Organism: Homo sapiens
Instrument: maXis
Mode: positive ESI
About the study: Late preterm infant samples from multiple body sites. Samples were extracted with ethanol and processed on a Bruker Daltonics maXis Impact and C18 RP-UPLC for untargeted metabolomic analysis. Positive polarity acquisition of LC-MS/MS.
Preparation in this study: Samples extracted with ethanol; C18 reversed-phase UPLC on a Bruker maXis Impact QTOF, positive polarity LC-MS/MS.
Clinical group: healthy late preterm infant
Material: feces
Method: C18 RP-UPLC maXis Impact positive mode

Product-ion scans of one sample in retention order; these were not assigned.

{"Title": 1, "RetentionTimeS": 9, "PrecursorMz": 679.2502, "peaks": {"337.1053": 56, "338.1042": 9, "365.1370": 100, "366.1405": 23, "367.1445": 3, "622.0355": 3}}

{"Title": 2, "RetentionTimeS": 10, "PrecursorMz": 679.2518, "peaks": {"337.1053": 56, "338.1090": 14, "339.1149": 3, "365.0864": 4, "365.1365": 100, "366.1402": 25, "367.1447": 4}}

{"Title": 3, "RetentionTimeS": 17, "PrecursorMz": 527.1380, "peaks": {"138.0556": 15, "144.0673": 2, "168.0656": 5, "183.0524": 4, "186.0775": 5, "192.0580": 3, "203.0427": 2, "204.0881": 10, "230.0503": 2, "235.1193": 2, "245.0524": 12, "246.0525": 3, "247.0521": 3, "255.0724": 2, "256.0805": 13, "257.0783": 4, "263.0611": 14, "264.0705": 10, "273.0825": 4, "279.0406": 3, "305.0733": 11, "306.0757": 2, "347.0927": 3, "365.1039": 5, "366.1402": 3, "381.0809": 2, "383.1032": 6, "527.1394": 100}}

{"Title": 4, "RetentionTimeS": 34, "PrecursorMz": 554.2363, "peaks": {"166.0869": 8, "178.0872": 6, "181.0983": 3, "209.0928": 4, "264.1239": 13, "282.1337": 3, "292.1191": 25, "293.1225": 4, "310.1297": 100, "311.1328": 18, "328.1411": 20, "329.1429": 4}}

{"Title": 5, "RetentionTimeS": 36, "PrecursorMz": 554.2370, "peaks": {"120.0799": 3, "166.0867": 9, "178.0868": 8, "181.0976": 4, "209.0930": 6, "264.1241": 14, "282.1342": 3, "292.1193": 28, "293.1230": 5, "310.1296": 100, "311.1334": 17, "328.1407": 22, "329.1442": 4}}

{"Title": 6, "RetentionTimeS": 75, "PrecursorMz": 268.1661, "peaks": {"84.0824": 10, "105.0348": 9, "125.0709": 34, "126.0756": 7, "154.0741": 15, "160.9935": 5, "177.0106": 5, "195.0176": 5, "209.1295": 100, "215.0265": 10, "226.1560": 15, "245.0140": 17}}

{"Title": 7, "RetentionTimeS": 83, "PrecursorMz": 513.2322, "peaks": {"134.0726": 5, "180.0779": 100, "181.0808": 10, "267.1029": 4, "293.1618": 12, "321.1601": 7}}

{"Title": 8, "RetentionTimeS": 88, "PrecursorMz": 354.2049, "peaks": {"108.0826": 12, "110.0568": 4, "120.0807": 4, "136.0755": 18, "153.1023": 6, "178.1228": 32, "179.1295": 9, "193.1685": 5, "198.0794": 4, "210.1182": 4, "221.1664": 100, "222.1688": 10, "249.1646": 5, "354.2056": 11}}

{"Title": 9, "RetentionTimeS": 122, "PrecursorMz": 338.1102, "peaks": {"105.0340": 40, "131.0027": 31, "149.0172": 41, "169.0192": 42, "197.0150": 35, "217.0423": 70, "235.0499": 34, "338.1139": 100}}

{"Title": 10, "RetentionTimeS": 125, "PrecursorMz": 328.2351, "peaks": {"70.0666": 5, "86.0970": 3, "105.0341": 34, "110.0697": 3, "129.1031": 4, "133.0865": 3, "149.0608": 100, "181.0972": 4, "262.1636": 4, "280.1690": 22, "281.1713": 4, "326.1720": 3}}

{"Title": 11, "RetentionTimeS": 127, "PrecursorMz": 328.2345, "peaks": {"86.0981": 6, "105.0336": 35, "116.0708": 7, "133.0883": 4, "141.1038": 3, "149.0602": 100, "185.1672": 4, "215.1385": 3, "217.0435": 5, "253.1606": 3, "265.1547": 5, "280.1676": 16, "283.1682": 6}}

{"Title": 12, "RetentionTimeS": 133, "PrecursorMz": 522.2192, "peaks": {"105.0335": 3, "138.0528": 4, "153.0568": 4, "156.0782": 3, "185.0838": 9, "215.1400": 3, "264.0658": 3, "313.1432": 2, "326.1031": 8, "335.1293": 3, "337.1095": 23, "338.1146": 5, "365.1395": 3, "379.1601": 9, "407.1543": 3, "425.1677": 10, "426.1749": 3, "478.1946": 4, "479.1944": 3, "492.2085": 6, "494.1563": 3, "504.2134": 6, "522.2202": 100}}

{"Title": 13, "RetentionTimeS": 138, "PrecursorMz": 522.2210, "peaks": {"110.0729": 3, "116.0705": 6, "180.0767": 3, "185.0822": 3, "209.0813": 3, "213.1222": 4, "237.1209": 4, "251.1252": 4, "259.0573": 2, "264.0634": 2, "264.1218": 3, "268.1016": 3, "280.0970": 2, "308.0854": 4, "326.0961": 6, "335.1280": 2, "337.1064": 23, "338.1126": 3, "379.1618": 10, "380.1664": 2, "381.1405": 4, "425.1679": 18, "426.1715": 3, "478.1882": 3, "479.2119": 3, "492.2082": 4, "494.1601": 2, "522.2204": 100}}

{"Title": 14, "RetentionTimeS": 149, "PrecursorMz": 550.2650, "peaks": {"110.0742": 5, "116.0711": 7, "190.0634": 8, "193.0742": 4, "213.1245": 10, "217.0757": 6, "229.1573": 5, "233.0829": 7, "235.0851": 94, "236.0891": 8, "292.1051": 4, "294.1217": 16, "304.1066": 100, "305.1075": 13, "322.1176": 96, "323.1220": 12, "337.1093": 57, "338.1111": 11, "339.1111": 4, "389.1978": 26, "390.2024": 4, "407.2072": 37, "408.2108": 6, "417.1918": 36, "418.2009": 8, "435.2026": 34, "436.2076": 7, "550.2650": 30}}

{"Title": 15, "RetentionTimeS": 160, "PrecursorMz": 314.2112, "peaks": {"86.0973": 3, "98.0977": 5, "105.0347": 36, "112.1143": 8, "141.1408": 4, "149.0618": 100, "150.0649": 9, "155.1202": 19, "169.1347": 3, "201.1259": 16, "243.0583": 4, "261.0677": 6, "267.1359": 6}}

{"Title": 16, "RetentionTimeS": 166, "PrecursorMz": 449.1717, "peaks": {"130.0665": 24, "131.0687": 3, "146.0616": 5, "156.0829": 7, "159.0933": 3, "183.0939": 26, "184.0780": 84, "185.0815": 11, "188.0736": 11, "211.0895": 3, "229.1001": 100, "230.1038": 17, "245.0806": 3, "253.1009": 3, "257.0946": 4, "281.0959": 3}}

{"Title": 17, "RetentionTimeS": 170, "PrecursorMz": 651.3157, "peaks": {"134.0728": 5, "213.1250": 7, "220.1478": 6, "244.1315": 9, "248.1412": 4, "262.1318": 8, "264.1272": 9, "290.1289": 14, "295.1462": 6, "325.1583": 12, "337.1087": 100, "338.1122": 21, "341.1876": 14, "343.1710": 12, "353.1863": 5, "362.1720": 5, "380.1982": 6, "405.1935": 45, "406.1975": 10, "419.1965": 6, "425.2217": 5, "508.2552": 4, "536.2547": 9, "546.2732": 5, "566.2627": 8, "596.2819": 11, "614.2922": 8, "651.3165": 13}}

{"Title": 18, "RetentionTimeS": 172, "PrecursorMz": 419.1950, "peaks": {"116.0719": 5, "128.0709": 3, "209.0555": 8, "213.1252": 3, "305.1290": 3, "306.1099": 100, "307.1138": 16, "373.1910": 3, "396.1504": 3, "419.1960": 71}}

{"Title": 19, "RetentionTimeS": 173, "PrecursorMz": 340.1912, "peaks": {"70.0670": 30, "84.0455": 24, "86.0985": 12, "98.0616": 3, "105.0349": 15, "116.0711": 4, "132.1042": 9, "151.1258": 3, "163.0780": 17, "181.0517": 17, "181.0997": 100, "182.1032": 9, "187.1267": 7, "209.0943": 24, "229.1571": 12, "338.1161": 5}}

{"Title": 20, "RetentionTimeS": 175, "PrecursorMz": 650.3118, "peaks": {"180.0800": 3, "212.1040": 3, "213.1244": 4, "228.1058": 6, "244.1334": 10, "264.1259": 9, "282.1378": 5, "295.1486": 12, "323.1500": 4, "325.1598": 10, "326.1615": 5, "327.1696": 5, "337.1089": 100, "338.1130": 18, "341.1853": 18, "342.1911": 3, "343.1710": 14, "344.1703": 4, "353.1549": 3, "566.2670": 13, "567.2675": 5, "596.2755": 16, "597.2819": 5, "614.2903": 10, "615.2933": 5, "650.3174": 4}}

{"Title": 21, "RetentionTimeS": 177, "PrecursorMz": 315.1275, "peaks": {"105.0350": 32, "149.0617": 100, "150.0636": 11, "167.0353": 4}}

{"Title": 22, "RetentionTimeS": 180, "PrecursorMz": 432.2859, "peaks": {"70.0666": 4, "86.0973": 3, "87.0452": 5, "89.0612": 96, "90.0633": 5, "116.0721": 8, "133.0876": 100, "134.0909": 7, "177.1148": 33, "221.1431": 5, "231.0587": 7, "249.0674": 5, "415.2602": 15}}

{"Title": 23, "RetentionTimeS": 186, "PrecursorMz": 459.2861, "peaks": {"70.0665": 5, "86.0993": 8, "87.0458": 7, "89.0609": 100, "107.0727": 5, "116.0724": 7, "133.0878": 87, "134.0902": 11, "167.0718": 5, "177.1144": 23, "180.1131": 5, "189.0871": 5, "197.1319": 4, "201.1286": 5, "208.1071": 4, "213.1261": 8, "217.0844": 5, "217.1228": 5, "229.0889": 5, "229.1238": 7, "235.0853": 5, "235.1264": 6, "259.0938": 4, "265.1151": 4, "287.1292": 5, "296.1362": 8, "457.1745": 4, "457.2540": 8}}

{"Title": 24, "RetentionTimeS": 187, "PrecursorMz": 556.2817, "peaks": {"70.0669": 1, "116.0723": 1, "138.0552": 1, "213.1266": 9, "214.1302": 1, "230.1163": 2, "235.1080": 2, "316.1682": 2, "344.1658": 1, "348.1961": 1, "362.1732": 4, "443.2309": 1, "445.2492": 1, "459.2278": 21, "460.2315": 5, "461.2318": 1, "512.2930": 1, "528.2772": 1, "556.2814": 100}}

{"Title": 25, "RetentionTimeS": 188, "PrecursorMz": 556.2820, "peaks": {"70.0665": 1, "116.0715": 1, "138.0552": 1, "181.0527": 1, "213.1271": 12, "214.1295": 2, "235.1085": 3, "316.1690": 2, "344.1634": 2, "348.1951": 1, "362.1748": 4, "363.1759": 1, "441.2178": 1, "443.2350": 1, "445.2472": 1, "459.2280": 22, "460.2314": 5, "461.2329": 1, "512.2930": 1, "528.2650": 1, "556.2820": 100}}

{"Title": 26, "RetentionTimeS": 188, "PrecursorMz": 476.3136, "peaks": {"89.0609": 5, "130.0675": 17, "133.0884": 7, "146.0621": 5, "148.0639": 4, "156.0838": 5, "159.0951": 4, "171.0795": 4, "183.0945": 23, "184.0789": 71, "185.0824": 8, "188.0742": 11, "229.1010": 100, "230.1034": 12, "237.1051": 3, "255.1188": 3, "257.0960": 4, "265.1025": 4}}

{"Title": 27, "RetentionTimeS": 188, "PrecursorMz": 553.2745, "peaks": {"70.0670": 5, "86.0978": 4, "116.0724": 7, "138.0552": 3, "181.0528": 4, "211.1482": 4, "213.1269": 100, "214.1297": 11, "235.1094": 8, "316.1683": 6, "326.2128": 5, "344.1617": 3, "348.1949": 3, "362.1745": 12, "443.2339": 4, "459.2282": 66, "460.2315": 10, "528.2589": 5}}

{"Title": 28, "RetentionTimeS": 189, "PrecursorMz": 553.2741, "peaks": {"70.0668": 6, "86.0976": 3, "116.0720": 6, "181.0525": 7, "211.1472": 3, "213.1272": 100, "214.1298": 12, "235.1090": 7, "316.1688": 7, "326.2120": 6, "344.1638": 5, "362.1735": 12, "443.2343": 3, "459.2277": 66, "460.2310": 9, "528.2648": 5}}

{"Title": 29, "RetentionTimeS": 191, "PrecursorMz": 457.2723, "peaks": {"72.0827": 4, "86.0981": 20, "102.0561": 5, "116.0723": 25, "117.0747": 3, "129.0674": 5, "170.1205": 4, "197.1311": 9, "198.1334": 3, "213.1270": 7, "215.1062": 3, "215.1426": 100, "216.1444": 12, "225.1275": 5, "229.1021": 4, "240.1135": 3, "243.1382": 26, "244.1408": 7, "245.1333": 4, "342.2121": 4, "362.1746": 9, "455.2290": 4}}

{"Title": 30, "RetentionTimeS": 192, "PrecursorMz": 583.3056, "peaks": {"116.0724": 55, "133.0888": 11, "192.0693": 20, "197.1316": 20, "213.1279": 43, "214.1304": 15, "215.1421": 28, "220.0639": 40, "225.1257": 13, "267.1606": 100, "268.1651": 10, "275.1443": 17, "303.1407": 18, "305.1553": 23, "306.1893": 13, "321.1478": 9, "323.1634": 14, "324.1958": 11, "333.1514": 25, "334.1512": 9, "337.1123": 78, "338.1139": 23, "341.1740": 12, "432.2228": 10, "558.0212": 9, "567.3024": 14, "572.2444": 11, "583.2971": 11}}

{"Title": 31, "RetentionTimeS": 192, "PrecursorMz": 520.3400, "peaks": {"87.0457": 4, "89.0613": 63, "90.0650": 3, "116.0726": 5, "131.0723": 4, "133.0885": 100, "134.0916": 10, "175.1005": 5, "177.1150": 38, "178.1190": 4, "213.1274": 25, "221.1420": 8, "265.1662": 3, "459.2899": 4, "503.3137": 20, "504.3181": 5}}

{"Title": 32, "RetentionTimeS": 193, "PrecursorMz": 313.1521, "peaks": {"105.0354": 38, "120.0818": 26, "149.0622": 100, "150.0649": 6, "211.0789": 9, "237.0946": 4, "311.1950": 4}}

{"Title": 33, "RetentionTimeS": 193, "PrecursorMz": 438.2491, "peaks": {"70.0672": 20, "84.0462": 5, "86.0984": 31, "116.0727": 100, "117.0756": 7, "147.0460": 4, "181.0569": 4, "181.0998": 92, "182.1026": 9, "209.0965": 45, "210.0977": 6, "213.1275": 11, "229.1588": 21, "293.1604": 3, "294.1844": 4, "435.2598": 4}}

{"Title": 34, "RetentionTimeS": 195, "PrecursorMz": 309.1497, "peaks": {"88.0412": 4, "91.0556": 7, "103.0564": 4, "120.0827": 100, "121.0864": 9, "130.0679": 12, "135.0831": 4, "172.0781": 5, "175.0901": 18, "182.0647": 4, "190.0893": 6, "194.1210": 15, "200.0740": 13, "235.1119": 9}}

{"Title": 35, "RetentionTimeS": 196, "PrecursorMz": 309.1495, "peaks": {"88.0412": 4, "91.0561": 6, "120.0827": 100, "121.0863": 9, "130.0669": 11, "135.0836": 4, "144.0839": 4, "172.0783": 5, "175.0902": 16, "182.0627": 4, "190.0899": 4, "194.1212": 13, "200.0747": 10, "235.1128": 5}}

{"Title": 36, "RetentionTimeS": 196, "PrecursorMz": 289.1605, "peaks": {"130.0672": 28, "132.0464": 19, "132.0826": 5, "144.1045": 14, "146.0609": 8, "156.1043": 6, "157.0786": 4, "158.0630": 100, "159.0659": 11, "160.0787": 17, "175.0899": 4, "176.0739": 4, "187.0877": 4, "204.0690": 4, "226.1222": 3, "243.1531": 34, "244.1591": 5, "289.1597": 16}}

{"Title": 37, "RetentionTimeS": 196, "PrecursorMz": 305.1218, "peaks": {"70.0674": 13, "84.0472": 12, "86.9920": 4, "91.0557": 8, "100.0228": 35, "103.0573": 5, "105.0024": 8, "120.0826": 100, "130.0658": 7, "146.0293": 87, "148.0260": 5, "172.0317": 6, "175.0895": 10, "194.1209": 14, "200.0712": 5, "208.1028": 5, "209.1174": 5, "217.1145": 23, "226.1185": 21, "231.1114": 7, "235.1084": 7, "240.1141": 12, "247.0950": 6, "249.1227": 21, "255.0697": 5, "282.0809": 5, "286.1090": 5, "287.1007": 5}}

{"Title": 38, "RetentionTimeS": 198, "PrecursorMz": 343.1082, "peaks": {"86.0991": 4, "105.0353": 17, "140.0492": 10, "140.1457": 10, "153.0572": 5, "155.0738": 5, "163.0784": 20, "181.0529": 100, "182.0568": 9, "182.1575": 3, "341.1984": 7}}

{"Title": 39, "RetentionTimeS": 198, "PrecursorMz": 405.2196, "peaks": {"110.0730": 4, "120.0832": 2, "167.0751": 2, "194.1236": 2, "198.1164": 4, "209.0965": 4, "217.1107": 2, "235.1238": 12, "251.1396": 2, "252.1496": 3, "262.1585": 3, "265.1576": 2, "280.1705": 52, "281.1737": 8, "282.1752": 2, "292.1735": 2, "332.2034": 3, "336.1613": 6, "337.1644": 2, "377.2226": 2, "387.2093": 6, "388.2147": 2, "405.2196": 100}}

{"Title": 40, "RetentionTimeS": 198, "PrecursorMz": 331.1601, "peaks": {"105.0353": 23, "109.0653": 3, "125.0609": 5, "135.0825": 3, "137.0624": 8, "149.0623": 100, "150.0654": 12, "151.0801": 4, "195.0845": 3, "211.0787": 3, "223.0808": 3, "249.1198": 4, "253.0902": 3, "253.1277": 4, "287.1362": 4}}

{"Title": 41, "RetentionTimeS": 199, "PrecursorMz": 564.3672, "peaks": {"87.0448": 3, "89.0613": 62, "90.0647": 4, "131.0724": 5, "133.0881": 100, "134.0910": 7, "175.0999": 3, "177.1156": 36, "178.1183": 3, "213.1275": 12, "221.1425": 9, "245.0730": 9, "249.1165": 10, "263.0849": 18, "285.1368": 4, "301.1000": 23, "305.1335": 4, "307.1268": 5, "307.1571": 8, "319.1116": 62, "320.1166": 10, "323.1511": 3, "337.1089": 8, "365.1418": 10, "547.3445": 24, "548.3403": 5, "564.3676": 8}}

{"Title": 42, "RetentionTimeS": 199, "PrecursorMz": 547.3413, "peaks": {"89.0610": 13, "116.0729": 4, "120.0826": 4, "133.0883": 16, "136.0777": 4, "177.1157": 6, "181.0525": 3, "213.1270": 35, "215.1417": 4, "245.1427": 3, "283.1555": 5, "285.1356": 100, "286.1384": 17, "287.1313": 6, "289.1585": 7, "296.1337": 5, "319.1130": 4, "337.1107": 10}}

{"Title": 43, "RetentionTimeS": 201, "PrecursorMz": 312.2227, "peaks": {"85.0303": 24, "105.0354": 42, "107.0873": 3, "109.1038": 4, "121.1033": 3, "149.0626": 100, "150.0650": 4, "150.0949": 3, "151.0418": 4, "211.0781": 5, "270.2087": 3, "312.2191": 5}}

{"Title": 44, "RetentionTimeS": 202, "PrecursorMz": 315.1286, "peaks": {"105.0355": 37, "106.0391": 4, "149.0624": 100, "150.0665": 10, "167.0365": 4, "252.2003": 8, "270.2106": 13}}

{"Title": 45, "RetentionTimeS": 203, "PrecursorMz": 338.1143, "peaks": {"86.0985": 21, "103.0558": 5, "120.0575": 3, "120.0832": 100, "121.0848": 12, "123.0875": 3, "136.0775": 4, "148.0769": 4, "161.0979": 3, "181.1026": 4, "223.1113": 10, "224.1105": 5, "233.1656": 6, "320.1958": 3, "336.2335": 8, "338.1174": 5}}

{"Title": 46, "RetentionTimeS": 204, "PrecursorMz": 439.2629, "peaks": {"70.0670": 7, "72.0825": 21, "86.0982": 7, "116.0726": 100, "117.0757": 6, "129.0682": 7, "197.1321": 53, "198.1351": 6, "215.1429": 11, "225.1284": 7}}

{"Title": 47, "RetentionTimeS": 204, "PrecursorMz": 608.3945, "peaks": {"89.0615": 52, "116.0722": 7, "131.0732": 7, "133.0884": 100, "134.0914": 10, "175.0990": 3, "177.1156": 47, "178.1192": 5, "213.1287": 5, "221.1419": 10, "265.1699": 4, "267.1613": 55, "268.1651": 7, "285.1162": 3, "353.2219": 3, "365.1437": 8, "367.1766": 3, "367.2123": 3, "495.2216": 5, "496.2244": 3, "591.3671": 18, "592.3690": 6, "608.3943": 8}}

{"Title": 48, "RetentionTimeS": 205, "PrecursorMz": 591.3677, "peaks": {"70.0670": 8, "87.0454": 10, "89.0606": 67, "116.0733": 65, "133.0882": 100, "149.0658": 8, "177.1155": 31, "213.1273": 28, "267.1603": 16, "268.1638": 10, "275.0932": 9, "293.1368": 9, "321.1733": 15, "325.2005": 11, "337.1122": 11, "347.1552": 8, "351.1403": 10, "365.1363": 8, "451.2424": 8, "458.2396": 17, "458.7349": 12, "477.2098": 47, "478.2144": 12, "495.2218": 68, "496.2274": 19, "513.2291": 40, "514.2363": 11, "588.2977": 9}}

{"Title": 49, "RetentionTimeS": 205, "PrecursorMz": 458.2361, "peaks": {"70.0673": 9, "72.0797": 5, "116.0725": 53, "138.0550": 23, "140.0718": 4, "159.0959": 4, "197.1322": 13, "201.1271": 6, "215.1418": 5, "219.1158": 16, "237.1255": 11, "246.1260": 48, "247.1114": 9, "265.1208": 26, "271.0989": 6, "289.1148": 4, "301.1049": 4, "318.1844": 20, "346.1806": 26, "364.1913": 100, "365.1985": 5, "368.1891": 5, "384.1853": 7, "398.1621": 4, "402.1983": 9, "433.2230": 6, "433.2497": 6, "451.2346": 9}}

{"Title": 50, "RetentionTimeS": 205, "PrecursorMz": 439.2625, "peaks": {"70.0669": 10, "72.0825": 18, "84.0458": 4, "86.0983": 9, "116.0726": 100, "117.0752": 6, "129.0679": 7, "197.1321": 46, "198.1351": 6, "215.1432": 9, "225.1267": 6}}

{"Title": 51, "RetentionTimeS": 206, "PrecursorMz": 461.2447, "peaks": {"86.0976": 1, "116.0725": 3, "138.0545": 11, "140.0709": 2, "187.1098": 1, "199.1144": 2, "201.1271": 2, "213.1319": 2, "217.1237": 2, "219.0901": 1, "219.1139": 7, "237.1255": 5, "246.1253": 18, "247.1195": 2, "263.0837": 1, "265.1212": 10, "266.1287": 1, "318.1842": 8, "319.1136": 4, "346.1778": 9, "347.1853": 2, "364.1908": 33, "365.1947": 5, "384.1838": 1, "433.2508": 1, "451.2297": 2, "459.2356": 2, "461.2444": 100}}
